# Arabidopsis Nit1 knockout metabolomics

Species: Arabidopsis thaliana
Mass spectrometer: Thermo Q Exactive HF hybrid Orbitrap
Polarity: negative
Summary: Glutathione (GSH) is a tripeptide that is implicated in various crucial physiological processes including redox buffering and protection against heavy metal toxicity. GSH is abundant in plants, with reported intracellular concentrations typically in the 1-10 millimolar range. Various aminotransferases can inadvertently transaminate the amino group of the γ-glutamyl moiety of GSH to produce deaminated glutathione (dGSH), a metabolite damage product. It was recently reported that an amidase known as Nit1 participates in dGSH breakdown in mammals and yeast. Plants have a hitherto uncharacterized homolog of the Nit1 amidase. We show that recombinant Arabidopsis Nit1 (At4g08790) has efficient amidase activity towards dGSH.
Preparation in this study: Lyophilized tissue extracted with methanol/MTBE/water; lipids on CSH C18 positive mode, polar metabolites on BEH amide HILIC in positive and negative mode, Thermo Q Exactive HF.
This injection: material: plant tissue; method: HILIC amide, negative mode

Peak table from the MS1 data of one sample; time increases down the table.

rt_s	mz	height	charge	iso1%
207	62.399	7.4e5	-	-
208	287.041	7.6e5	-	-
208	61.395	2.5e6	-	-
208	196.906	3.9e5	-	-
208	211.921	3.0e5	-	-
208	62.588	2.3e6	-	-
209	247.948	3.8e6	-	-
209	124.983	3.1e6	-	-
209	61.395	1.9e6	-	-
209	162.913	1.0e6	-	-
209	425.069	7.1e5	-	-
209	257.894	3.2e5	-	-
210	240.902	3.8e6	-	-
210	269.907	3.3e6	-	-
210	303.887	2.8e6	-	-
210	149.912	2.6e6	-	-
210	193.910	2.3e6	-	-
210	186.905	1.4e6	-	-
210	197.906	1.2e6	-	-
210	60.474	1.0e6	-	-
210	116.927	9.9e5	-	-
210	265.912	9.7e5	-	-
210	188.903	9.0e5	-	-
210	282.902	8.5e5	-	-
210	115.920	7.9e5	-	-
210	247.892	7.0e5	-	-
210	199.901	3.9e5	-	-
210	244.897	2.8e5	-	-
210	256.046	7.9e5	-	-
211	291.090	1.9e6	-	-
211	252.088	1.7e6	-	-
211	305.070	3.1e6	-	-
211	140.968	2.8e6	-	-
211	133.991	2.3e6	-	-
211	122.975	1.3e6	-	-
211	100.003	2.2e6	-	-
211	91.002	1.7e6	-	-
211	200.020	1.1e6	-	-
211	397.147	1.1e6	-	-
211	115.003	9.2e5	-	-
211	743.488	7.4e5	-	-
211	741.472	5.8e5	-	-
211	464.178	5.3e5	-	-
212	212.884	7.3e5	-	-
212	224.909	4.6e5	-	-
212	170.883	4.0e5	-	-
212	186.897	2.8e5	-	-
212	122.893	2.7e5	-	-
213	222.830	1.6e6	-	-
213	263.016	1.4e6	-	-
213	168.886	1.4e6	-	-
213	224.827	1.3e6	-	-
213	115.003	1.0e6	1	7
213	226.824	4.7e5	-	-
213	207.918	4.1e5	-	-
213	141.867	3.4e5	-	-
213	132.867	9.1e5	-	-
213	133.050	3.7e5	-	-
214	385.114	1.9e6	-	-
214	201.802	6.4e5	-	-
215	91.002	2.0e6	-	-
216	132.867	8.5e5	-	-
216	100.003	8.4e5	-	-
216	421.164	4.7e5	1	19
216	636.134	3.8e5	1	30
216	386.118	3.6e5	-	-
216	222.049	3.0e5	-	-
216	322.093	2.5e6	1	19
216	385.090	1.6e6	1	17
216	115.003	8.1e5	-	-
216	149.045	4.3e5	-	-
218	221.045	2.4e6	-	-
218	193.815	3.1e5	-	-
218	113.023	3.0e5	-	-
218	132.867	9.0e5	-	-
218	99.008	4.0e5	-	-
218	203.997	3.5e5	-	-
219	191.855	4.5e5	-	-
220	100.003	8.8e5	-	-
221	162.838	7.0e5	-	-
222	99.008	5.2e5	-	-
222	61.979	3.4e5	-	-
222	106.980	5.3e5	-	-
222	417.087	2.7e5	1	22
223	399.094	2.3e6	-	-
223	433.209	1.2e6	1	22
223	152.034	5.2e5	1	8
223	389.065	2.9e5	1	16
223	125.872	2.7e5	-	-
224	115.003	6.8e5	-	-
224	219.044	3.9e6	1	7
224	100.003	1.0e6	-	-
224	159.029	8.5e5	1	9
224	280.047	8.0e5	1	17
224	192.033	6.5e5	-	-
224	191.034	4.7e5	1	12
224	400.097	4.2e5	1	19
224	161.081	3.4e5	1	8
225	72.992	1.4e6	-	-
225	108.975	4.4e5	-	-
226	132.867	7.2e5	-	-
227	128.009	1.5e6	-	-
227	405.141	4.7e5	1	19
227	493.103	3.1e5	1	22
227	213.889	3.1e5	-	-
227	171.946	2.7e5	-	-
227	191.958	6.2e5	-	-
227	207.932	4.2e5	-	-
227	115.920	3.7e5	-	-
228	236.951	8.0e5	-	-
229	100.932	1.5e6	-	-
229	129.018	1.1e6	-	-
229	344.099	9.2e5	1	15
229	100.003	9.0e5	-	-
229	252.925	5.6e5	-	-
229	299.008	4.1e5	1	7
229	495.155	2.7e5	-	-
230	100.003	9.2e5	-	-
231	493.176	1.7e6	1	23
232	431.193	2.9e6	1	23
232	100.003	9.4e5	-	-
232	118.022	8.2e5	-	-
232	122.975	7.4e5	-	-
232	122.024	6.7e5	-	-
232	309.119	6.5e5	1	11
232	421.164	4.9e5	-	-
232	147.065	1.9e6	-	-
232	129.018	9.7e5	-	-
233	99.008	1.2e6	-	-
233	122.024	6.5e5	1	8
234	176.038	2.7e5	-	-
234	122.975	8.3e5	-	-
234	117.040	5.8e5	-	-
234	397.147	2.9e5	-	-
235	72.992	1.6e6	-	-
235	119.022	7.4e5	1	5
235	241.884	4.6e5	-	-
236	99.008	2.9e6	1	6
236	279.858	1.5e6	-	-
236	216.944	6.8e5	-	-
236	115.003	6.2e5	-	-
236	128.931	2.8e5	-	-
236	277.861	1.6e6	-	-
236	132.867	1.2e6	-	-
236	281.855	5.1e5	-	-
236	233.934	5.1e5	-	-
236	206.915	4.3e5	-	-
236	450.162	4.1e5	-	-
236	309.047	4.0e5	-	-
236	201.997	3.5e5	-	-
236	243.881	3.2e5	-	-
236	61.978	3.1e5	-	-
236	143.864	3.0e5	-	-
236	464.178	2.8e5	-	-
236	288.966	2.8e5	-	-
236	217.971	2.7e5	-	-
237	106.980	1.2e6	-	-
237	71.013	4.4e5	-	-
238	189.076	7.4e5	-	-
238	394.099	6.7e5	-	-
238	113.023	3.4e5	-	-
238	378.113	3.4e5	-	-
238	235.918	3.3e5	-	-
238	131.034	3.2e5	-	-
238	149.045	4.5e5	-	-
238	217.071	3.5e5	-	-
239	253.093	2.7e6	1	10
239	377.109	1.6e6	-	-
241	147.065	3.1e6	-	-
241	144.922	5.0e5	-	-
241	213.017	3.8e5	-	-
241	167.045	3.3e5	-	-
241	173.045	5.2e5	-	-
241	240.036	4.2e5	-	-
241	115.920	3.5e5	-	-
241	148.061	2.7e5	-	-
242	100.932	1.5e6	-	-
243	89.023	4.3e6	-	-
243	181.071	3.6e6	1	8
243	147.065	3.4e6	1	7
243	189.858	2.9e6	-	-
243	72.992	1.8e6	-	-
243	162.838	1.5e6	-	-
243	122.975	1.3e6	-	-
243	132.867	1.1e6	-	-
243	146.965	1.1e6	-	-
243	255.822	1.1e6	-	-
243	115.003	1.0e6	-	-
243	257.819	9.7e5	-	-
243	226.108	7.0e5	-	-
243	135.065	6.0e5	-	-
243	364.089	5.7e5	-	-
243	141.867	5.1e5	-	-
243	186.113	4.4e5	-	-
243	116.927	4.2e5	-	-
243	259.816	3.7e5	-	-
243	259.931	3.6e5	-	-
243	171.029	3.5e5	-	-
243	337.070	3.2e5	-	-
243	145.050	3.1e5	-	-
